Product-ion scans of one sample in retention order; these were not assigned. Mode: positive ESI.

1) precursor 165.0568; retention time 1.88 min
ms2 = [(62.9808, 198), (63.0028, 22), (67.0544, 40), (72.8846, 68), (77.0348, 37), (84.9604, 149), (84.9988, 26), (91.0523, 97), (95.0482, 999), (95.1038, 23), (104.0091, 46), (119.0488, 228), (149.0779, 111)]

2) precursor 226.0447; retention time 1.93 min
ms2 = [(66.9373, 69), (71.0669, 626), (71.0903, 54), (71.1042, 48), (84.0784, 541), (96.0564, 376), (118.9920, 311), (119.0194, 19), (122.0944, 27), (136.0737, 699), (142.0874, 754), (142.8485, 23), (210.0681, 155), (226.0433, 999)]

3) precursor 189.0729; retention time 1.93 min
ms2 = [(69.0701, 823), (69.0888, 195), (69.1033, 53), (92.8577, 176), (98.9065, 76), (147.1088, 390), (150.9483, 398), (156.7997, 286), (171.0589, 999)]

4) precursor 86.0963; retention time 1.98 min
ms2 = [(86.0958, 999), (86.1287, 115)]

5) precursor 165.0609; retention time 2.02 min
ms2 = [(75.2590, 149), (78.5176, 23), (83.8480, 47), (84.9593, 999), (93.6743, 245), (118.0855, 61), (118.6126, 148), (122.3714, 58), (123.0430, 182)]

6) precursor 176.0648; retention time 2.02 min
ms2 = [(99.8520, 142), (117.0736, 568), (118.9200, 445), (131.0729, 999), (131.1052, 71), (131.1386, 29)]

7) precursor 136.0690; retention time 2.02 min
ms2 = [(80.9457, 999), (80.9710, 71), (80.9865, 33), (91.0516, 336), (91.1190, 30), (93.0443, 444), (96.0544, 392), (97.0099, 71), (119.0334, 510), (119.0650, 37), (119.0802, 34), (120.0373, 711), (120.0819, 778), (121.0393, 483)]

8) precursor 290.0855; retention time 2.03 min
ms2 = [(71.0084, 73), (80.9466, 133), (80.9710, 21), (84.0479, 51), (128.0670, 133), (158.0410, 260), (161.0308, 198), (162.0211, 183), (176.0651, 999), (176.1020, 53), (176.1408, 23)]

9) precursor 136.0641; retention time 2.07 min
ms2 = [(80.0480, 999), (80.0968, 49), (91.0553, 790), (91.0901, 78)]

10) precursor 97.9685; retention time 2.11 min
ms2 = [(80.9722, 999), (81.2488, 134)]

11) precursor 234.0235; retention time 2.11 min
ms2 = [(86.0929, 363), (174.9998, 346), (176.0645, 999), (176.1232, 26), (199.9875, 678), (200.0500, 55), (200.0693, 25)]

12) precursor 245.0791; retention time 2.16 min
ms2 = [(88.0742, 536), (88.0994, 48), (100.0746, 999), (100.1188, 48), (107.0892, 487), (122.8992, 78), (130.0824, 250), (136.8768, 255), (158.0803, 584), (158.1093, 83), (184.9642, 484), (213.0849, 394), (213.1108, 54), (214.0861, 393), (228.0862, 890)]

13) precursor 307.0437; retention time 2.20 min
ms2 = [(76.0233, 777), (82.9492, 567), (82.9871, 42), (84.0447, 856), (100.0175, 220), (116.0156, 492), (116.0511, 35), (142.0323, 999), (142.0804, 29), (144.0086, 372), (162.0192, 599), (174.0343, 191), (178.0276, 151), (179.0465, 458), (231.0429, 269), (277.9669, 200), (293.3641, 41)]

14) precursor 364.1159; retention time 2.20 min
ms2 = [(80.9484, 567), (80.9713, 90), (80.9866, 33), (82.9444, 56), (114.0370, 755), (114.0782, 48), (117.0365, 999), (130.0485, 323), (132.0455, 222), (139.9755, 48), (147.9115, 69), (162.0222, 57), (172.0409, 307), (204.2051, 55), (217.0623, 375), (221.8827, 80), (223.1446, 112), (245.9759, 278)]

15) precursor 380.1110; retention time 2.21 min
ms2 = [(84.0436, 196), (102.0364, 366), (148.1697, 69), (148.8226, 112), (149.0407, 178), (176.0358, 309), (179.0484, 735), (179.1028, 68), (179.1382, 31), (186.8395, 138), (215.0460, 191), (233.0570, 999), (362.0488, 221), (362.4217, 161)]

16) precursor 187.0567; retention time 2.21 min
ms2 = [(69.0718, 999), (83.0587, 510), (84.0433, 469), (84.0665, 48)]

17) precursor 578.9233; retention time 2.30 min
ms2 = [(136.0603, 999), (136.1114, 31), (136.1268, 24), (137.0591, 38), (292.0084, 121), (347.9138, 66), (387.8946, 58), (403.8790, 44), (423.8538, 140), (446.8769, 285), (446.9248, 44), (446.9923, 23), (503.8737, 26), (542.9031, 199), (558.0756, 38), (558.7505, 57), (560.9044, 129)]

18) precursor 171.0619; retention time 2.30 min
ms2 = [(90.9034, 945), (96.9590, 420), (98.0957, 55), (100.9308, 999), (100.9734, 58), (113.9626, 211), (129.9341, 844), (129.9950, 35), (130.0665, 136), (132.1426, 225)]

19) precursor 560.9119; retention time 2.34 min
ms2 = [(136.0628, 325), (137.0657, 999), (137.0976, 120), (165.0577, 274), (257.7613, 146), (258.8179, 437), (258.8740, 41), (261.0561, 35), (329.0386, 187), (401.9877, 105), (408.8444, 280), (443.9230, 41), (444.4509, 48), (444.8007, 273), (521.5132, 99), (560.9147, 110)]

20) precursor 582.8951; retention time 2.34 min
ms2 = [(177.0664, 266), (295.9915, 574), (297.1130, 156), (334.8166, 999), (371.9366, 100), (372.0761, 310), (391.8469, 210), (391.8837, 51), (407.1857, 384), (408.3863, 301), (446.0219, 248), (468.8621, 384), (468.9392, 41), (529.9449, 92), (582.8909, 266)]

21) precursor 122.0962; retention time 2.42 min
ms2 = [(67.9318, 247), (81.0686, 326), (81.9373, 999), (81.9884, 29), (109.9422, 58), (122.0944, 595)]

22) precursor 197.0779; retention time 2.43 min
ms2 = [(61.0266, 999), (68.0490, 538), (82.9443, 447), (84.9599, 565), (84.9860, 114), (85.0016, 30), (138.0641, 935), (138.0984, 126), (138.1209, 54), (155.0824, 494), (155.1260, 30), (166.9579, 815), (167.0326, 31)]

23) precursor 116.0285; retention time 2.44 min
ms2 = [(72.9841, 999), (73.0233, 42), (75.0960, 154), (110.0663, 48)]

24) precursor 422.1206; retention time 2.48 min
ms2 = [(84.0425, 636), (90.0164, 97), (134.0779, 999), (134.1451, 49), (138.9720, 48), (188.0350, 794), (188.0827, 64), (209.9760, 751), (210.0477, 34), (212.8244, 147), (275.0683, 267), (276.2168, 209), (283.0924, 350), (312.8351, 155), (369.2018, 189)]

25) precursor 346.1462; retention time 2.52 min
ms2 = [(80.9471, 749), (80.9804, 53), (128.8243, 53), (136.0621, 999), (136.1024, 53), (163.0380, 75), (210.1697, 36), (220.8017, 480), (222.8779, 160), (226.1159, 122), (271.2837, 53), (274.0758, 25), (298.7834, 44), (343.8555, 41), (346.1485, 262)]

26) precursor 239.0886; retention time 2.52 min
ms2 = [(99.0669, 999), (99.1080, 74), (120.0835, 470), (120.1303, 35), (124.0755, 983), (124.1189, 44), (136.0781, 24), (138.8682, 67), (154.9765, 555), (156.9248, 297), (178.0647, 144), (194.1158, 263), (227.1607, 52)]

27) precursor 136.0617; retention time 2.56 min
ms2 = [(66.0348, 801), (92.9652, 183), (118.9193, 409), (122.0717, 316), (126.9277, 83), (136.0600, 999)]

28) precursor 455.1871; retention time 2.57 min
ms2 = [(80.9482, 134), (164.9278, 284), (164.9813, 18), (174.0761, 99), (174.0896, 43), (222.8866, 851), (222.9513, 40), (242.7978, 55), (269.8662, 144), (272.8024, 38), (273.7996, 53), (341.8765, 140), (341.8976, 116), (347.4057, 77), (455.1812, 999)]

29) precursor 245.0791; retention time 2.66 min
ms2 = [(85.0627, 452), (101.0829, 468), (101.1095, 101), (181.1379, 999), (181.1905, 52)]

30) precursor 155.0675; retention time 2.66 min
ms2 = [(66.8716, 176), (72.9870, 999), (73.0245, 44), (82.2251, 69), (85.2296, 116), (85.6813, 137), (85.7768, 34), (86.6671, 45), (133.4248, 20), (139.7471, 95)]

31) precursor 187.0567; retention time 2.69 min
ms2 = [(100.9564, 380), (101.9613, 168), (111.0801, 530), (111.1235, 45), (138.9903, 999), (139.0337, 62), (148.9086, 305)]

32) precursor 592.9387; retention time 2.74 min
ms2 = [(97.0315, 317), (104.1057, 341), (136.0612, 999), (286.7411, 580), (313.0441, 184), (358.9393, 79), (398.9448, 219), (407.8438, 265), (430.2166, 182), (439.0520, 149), (445.9212, 189), (446.2721, 92), (446.8764, 223), (447.3709, 99), (457.8674, 234), (475.1496, 147), (478.7854, 127), (560.9128, 762)]

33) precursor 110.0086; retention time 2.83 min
ms2 = [(67.9327, 639), (71.1339, 52), (93.0578, 999), (93.0858, 78)]

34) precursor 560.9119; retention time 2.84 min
ms2 = [(136.0587, 612), (193.1185, 127), (332.6778, 367), (368.7206, 93), (376.7452, 999), (376.8281, 40), (376.9159, 26), (396.2266, 43), (401.9835, 203), (408.1352, 55), (410.0072, 28), (446.8746, 111), (470.0186, 358), (497.5647, 140), (508.4785, 53), (560.9157, 372)]

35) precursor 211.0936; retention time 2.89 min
ms2 = [(67.0531, 668), (70.9581, 999), (70.9933, 44), (75.9212, 64), (82.9451, 664), (126.0509, 64), (142.9777, 167), (152.9762, 429), (166.0961, 611)]

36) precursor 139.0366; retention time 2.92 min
ms2 = [(60.9864, 78), (68.9830, 315), (70.9580, 383), (72.9366, 352), (72.9757, 21), (92.8841, 74), (93.0440, 225), (96.9697, 153), (97.9674, 999), (100.1219, 80), (100.9315, 713), (100.9605, 45), (118.9193, 282), (121.0397, 424), (121.0702, 27)]

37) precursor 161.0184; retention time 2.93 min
ms2 = [(78.9506, 295), (85.0297, 900), (85.0761, 52), (116.9774, 359), (117.0080, 40), (119.0319, 999), (121.0128, 605), (121.9551, 392), (137.1135, 32), (140.0116, 69)]

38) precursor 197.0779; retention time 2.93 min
ms2 = [(67.0310, 246), (67.0399, 86), (67.0654, 206), (67.0738, 70), (98.0613, 79), (101.9233, 120), (110.0599, 831), (138.9594, 999), (156.8990, 307), (156.9302, 548), (156.9565, 109)]

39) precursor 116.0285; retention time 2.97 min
ms2 = [(60.9861, 362), (62.0760, 146), (72.0791, 819), (72.9361, 999), (72.9617, 87), (74.9284, 458), (75.0012, 616), (75.0263, 137), (75.0362, 42)]

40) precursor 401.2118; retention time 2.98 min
ms2 = [(85.0841, 472), (107.0510, 487), (107.0766, 60), (112.0467, 162), (156.0382, 65), (158.0932, 202), (164.9266, 234), (196.9130, 82), (236.0506, 999), (244.1169, 64), (311.8372, 553), (318.3061, 90), (347.7047, 146), (358.0239, 440), (365.1897, 254), (366.8279, 559), (384.7645, 198), (401.2104, 279)]

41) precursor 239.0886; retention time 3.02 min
ms2 = [(75.0011, 80), (84.9570, 400), (96.0799, 999), (118.9170, 369), (123.0395, 455), (137.0337, 253), (156.1686, 199), (167.9194, 305), (182.9815, 83)]

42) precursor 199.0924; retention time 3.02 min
ms2 = [(62.0595, 341), (69.0392, 72), (77.0592, 24), (81.0673, 400), (85.0641, 999), (85.1143, 37), (97.9819, 375), (108.0427, 256), (112.9675, 371), (112.9951, 37), (113.0575, 300), (128.9066, 136)]

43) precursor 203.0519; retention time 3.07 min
ms2 = [(63.0618, 347), (67.9745, 91), (85.0276, 913), (85.0662, 23), (102.0929, 999), (102.1338, 39), (106.0845, 283), (124.9624, 377), (129.0537, 285), (154.9825, 100), (162.9508, 275)]

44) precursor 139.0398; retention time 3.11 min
ms2 = [(81.0431, 168), (95.9710, 151), (97.9681, 999), (100.9312, 52), (111.8898, 35), (118.0784, 32), (120.9515, 33), (125.1619, 30)]

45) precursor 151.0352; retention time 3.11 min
ms2 = [(66.0161, 124), (67.9347, 787), (67.9665, 61), (68.9816, 999), (104.9576, 682), (105.0148, 23), (109.0359, 315), (112.0073, 565), (122.1100, 38), (124.0260, 102), (135.0291, 107)]

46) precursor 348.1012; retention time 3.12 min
ms2 = [(81.0315, 742), (119.0369, 230), (136.0625, 999), (136.1091, 47), (160.1341, 518), (179.0480, 365), (179.2080, 54), (231.1395, 56), (231.2189, 137), (242.0448, 62), (243.8868, 345), (258.8367, 262), (269.0193, 52), (302.8721, 71), (302.9615, 144), (308.9654, 115), (313.9188, 219), (314.9308, 94)]

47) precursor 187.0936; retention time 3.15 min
ms2 = [(63.0336, 285), (100.9732, 48), (101.9639, 999), (103.9554, 822), (103.9861, 76), (111.0059, 572), (111.0159, 263), (154.9716, 553), (155.0143, 48), (172.0904, 129)]

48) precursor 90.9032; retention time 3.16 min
ms2 = [(61.0795, 546), (62.0074, 999)]

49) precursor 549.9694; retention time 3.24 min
ms2 = [(136.0611, 999), (152.0571, 150), (220.9547, 117), (250.0923, 130), (250.9064, 129), (302.8771, 90), (359.7395, 176), (362.7923, 70), (378.8893, 51), (398.8957, 130), (429.7595, 73), (451.9876, 178), (452.9431, 80), (506.9265, 115), (515.6031, 69), (531.9611, 278), (532.7712, 70), (533.5168, 87)]

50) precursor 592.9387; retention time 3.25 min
ms2 = [(132.9865, 245), (136.0627, 999), (137.0656, 240), (152.0535, 112), (401.3234, 52), (408.0898, 54), (419.8576, 226), (462.8728, 90), (463.8511, 99), (464.8811, 101), (475.9735, 120), (496.9419, 90), (559.4968, 75), (560.9100, 342), (561.0031, 56), (561.9105, 61), (562.9119, 289), (575.8242, 243)]

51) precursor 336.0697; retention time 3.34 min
ms2 = [(70.0737, 999), (132.8949, 187), (136.0622, 683), (136.1268, 52), (150.1057, 63), (154.1607, 50), (212.8596, 808), (223.8342, 123), (227.9863, 336), (234.9368, 51), (250.8097, 52), (253.9735, 280), (254.0103, 52), (277.9785, 897), (278.0252, 110), (282.0087, 57), (282.8824, 219), (282.9002, 147)]

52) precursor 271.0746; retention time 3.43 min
ms2 = [(122.0568, 390), (136.0581, 507), (148.0576, 325), (149.0694, 325), (152.0714, 999), (153.0726, 368), (156.8852, 328), (159.0672, 161), (176.0865, 195), (181.0912, 204), (182.9370, 238), (184.0416, 281), (194.0887, 245), (194.8997, 286), (219.0704, 250), (227.0798, 145), (229.0770, 431), (232.8430, 342)]

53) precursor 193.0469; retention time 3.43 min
ms2 = [(70.0936, 115), (70.9869, 148), (72.9350, 119), (83.0750, 114), (104.9561, 904), (108.9631, 129), (109.9674, 99), (122.9686, 423), (123.1383, 76), (131.9157, 718), (134.8906, 999), (135.1587, 219), (148.1094, 155), (152.9035, 214), (153.9020, 504), (162.8248, 241), (175.8941, 151), (178.8587, 89)]

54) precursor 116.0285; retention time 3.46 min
ms2 = [(60.9862, 223), (62.9817, 444), (63.0006, 61), (68.0048, 201), (70.0647, 335), (71.0690, 199), (75.0031, 999), (75.0323, 80), (75.0507, 26), (77.0377, 36), (112.9246, 62)]

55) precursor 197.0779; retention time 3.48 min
ms2 = [(83.0473, 125), (84.9583, 496), (98.9752, 999), (98.9994, 152), (120.9520, 979), (120.9826, 85), (122.9393, 299), (137.1394, 92), (138.9650, 150), (153.1531, 144), (155.0663, 181), (156.9267, 690), (181.0645, 621), (181.1022, 43)]

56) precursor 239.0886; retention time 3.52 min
ms2 = [(65.0377, 871), (136.0614, 999), (146.8615, 175), (151.9026, 198), (172.0390, 42), (175.8842, 363), (175.9904, 211), (180.8574, 535), (224.1482, 124), (233.1393, 154)]

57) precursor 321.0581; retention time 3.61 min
ms2 = [(68.0667, 116), (96.9734, 316), (136.0601, 999), (139.1471, 85), (157.0567, 126), (164.0578, 375), (164.0834, 60), (186.0726, 144), (195.8537, 167), (204.1352, 101), (245.8615, 24), (284.8703, 161), (288.8222, 241), (296.3336, 196)]

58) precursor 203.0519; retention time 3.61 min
ms2 = [(85.0264, 710), (94.9990, 999), (95.0452, 60), (98.9548, 308), (98.9868, 23), (122.9473, 917), (130.9210, 87), (130.9477, 238), (152.9787, 564), (153.0109, 152), (153.0324, 23), (158.9272, 149), (159.0249, 70), (187.1291, 157)]

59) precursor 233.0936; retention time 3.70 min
ms2 = [(65.0071, 200), (82.9795, 646), (118.9208, 879), (118.9714, 30), (145.0125, 931), (145.0608, 37), (150.9145, 999), (150.9407, 123), (150.9651, 36), (160.9575, 95), (198.9261, 823), (198.9837, 30), (201.2327, 43), (208.1813, 228), (215.0873, 414)]

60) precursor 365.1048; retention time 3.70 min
ms2 = [(60.9681, 90), (72.0546, 114), (78.0212, 159), (127.0402, 492), (136.0584, 271), (188.0675, 413), (203.0540, 999), (204.0564, 428), (211.0533, 475), (213.7854, 118), (235.8523, 497), (261.7255, 110), (288.8243, 766), (301.7583, 201), (306.7058, 189), (311.8370, 334), (348.8681, 444), (365.1029, 510)]

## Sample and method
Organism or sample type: Homo sapiens
Instrument: 6540 Q-TOF LC/MS
Study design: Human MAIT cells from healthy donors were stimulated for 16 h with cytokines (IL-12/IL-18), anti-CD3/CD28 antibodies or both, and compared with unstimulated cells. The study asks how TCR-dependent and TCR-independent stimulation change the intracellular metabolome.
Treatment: IL-12/IL-18 cytokines
Time: 16 h
Material: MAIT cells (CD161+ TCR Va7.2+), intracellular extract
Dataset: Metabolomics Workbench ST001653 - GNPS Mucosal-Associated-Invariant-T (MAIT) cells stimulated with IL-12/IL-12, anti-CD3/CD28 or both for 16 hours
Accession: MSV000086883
